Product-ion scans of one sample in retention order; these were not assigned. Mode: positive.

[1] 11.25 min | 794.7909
451.457/4%
465.468/8%
479.483/13%
493.496/12%
495.443/5%
521.456/47%
521.530/46%
523.465/38%
535.543/53%
549.487/34%
549.556/58%
551.496/7%
563.578/6%
577.524/8%
577.584/4%
605.627/7%
735.531/4%
794.793/100%

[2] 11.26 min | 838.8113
523.471/4%
537.522/23%
551.506/13%
565.553/100%
579.543/12%
593.585/20%
627.000/3%
654.610/3%
655.564/4%
655.620/14%
761.500/8%
773.548/4%
779.551/4%
779.605/16%
791.565/3%
820.698/3%
821.785/10%
836.031/5%

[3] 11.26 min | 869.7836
184.071/1%
208.001/1%
580.535/1%
581.553/1%
591.541/1%
662.629/1%
684.569/1%
684.610/1%
784.571/1%
810.607/1%
811.656/1%
869.789/100%

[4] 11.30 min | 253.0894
59.063/49%
88.937/3%
114.953/3%
116.968/81%
134.978/7%
152.989/3%
193.003/1%
195.036/100%
253.089/12%

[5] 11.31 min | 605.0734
217.017/100%
409.734/3%
411.045/86%
605.075/10%

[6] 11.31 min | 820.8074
477.464/3%
491.485/8%
505.496/13%
519.511/5%
521.457/5%
521.528/5%
533.529/6%
535.542/3%
547.471/19%
547.544/20%
549.484/26%
549.555/42%
561.559/19%
563.575/12%
575.499/5%
575.575/13%
577.588/7%
820.804/100%

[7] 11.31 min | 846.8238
503.480/5%
505.495/5%
517.495/10%
519.511/15%
533.528/5%
547.467/6%
547.543/16%
549.558/5%
561.555/10%
573.482/5%
573.558/10%
575.497/4%
575.573/86%
587.578/4%
589.588/14%
661.610/22%
829.797/7%
846.818/100%

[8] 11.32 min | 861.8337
59.064/8%
184.076/2%
519.515/4%
520.515/4%
561.557/2%
562.567/4%
573.560/3%
574.561/6%
575.571/6%
576.574/5%
587.572/6%
588.578/11%
590.601/3%
602.593/5%
675.632/2%
676.630/17%
844.829/3%
861.837/100%

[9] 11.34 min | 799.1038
217.018/60%
393.034/2%
411.045/100%
587.062/5%
605.073/32%
781.094/1%
799.099/20%

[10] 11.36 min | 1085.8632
116.967/3%
134.986/1%
195.036/63%
253.088/2%
786.781/3%
814.820/1%
868.823/2%
891.776/2%
891.821/1%
913.807/6%
913.848/3%
936.691/2%
940.836/1%
1069.001/2%
1069.034/2%
1069.064/1%
1082.451/1%
1085.865/100%

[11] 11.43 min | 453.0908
195.037/1%
217.018/30%
217.110/2%
259.064/100%
453.092/24%

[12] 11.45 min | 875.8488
59.063/8%
184.073/3%
575.500/14%
576.505/27%
576.576/1%
577.518/4%
578.520/7%
588.580/2%
589.588/1%
601.520/3%
602.523/9%
602.587/1%
603.534/5%
604.537/12%
689.640/9%
690.644/100%
858.755/3%
858.840/1%

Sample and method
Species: Mus musculus
Study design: Male mice of three strains (BKS, BL6, BTBR) with wild-type or db/+ or ob/+ genotypes were fed a control diet or a 54% lard high-fat diet for about 32 weeks. Lipidomics of sciatic nerve was used to find lipid changes linked to diet-induced peripheral neuropathy.
Sample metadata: treatment: control diet; method: QTOF positive mode; time: 36 weeks of age; genotype: db/+ heterozygote; strain: BL6 (C57BL/6J); material: sciatic nerve
Project: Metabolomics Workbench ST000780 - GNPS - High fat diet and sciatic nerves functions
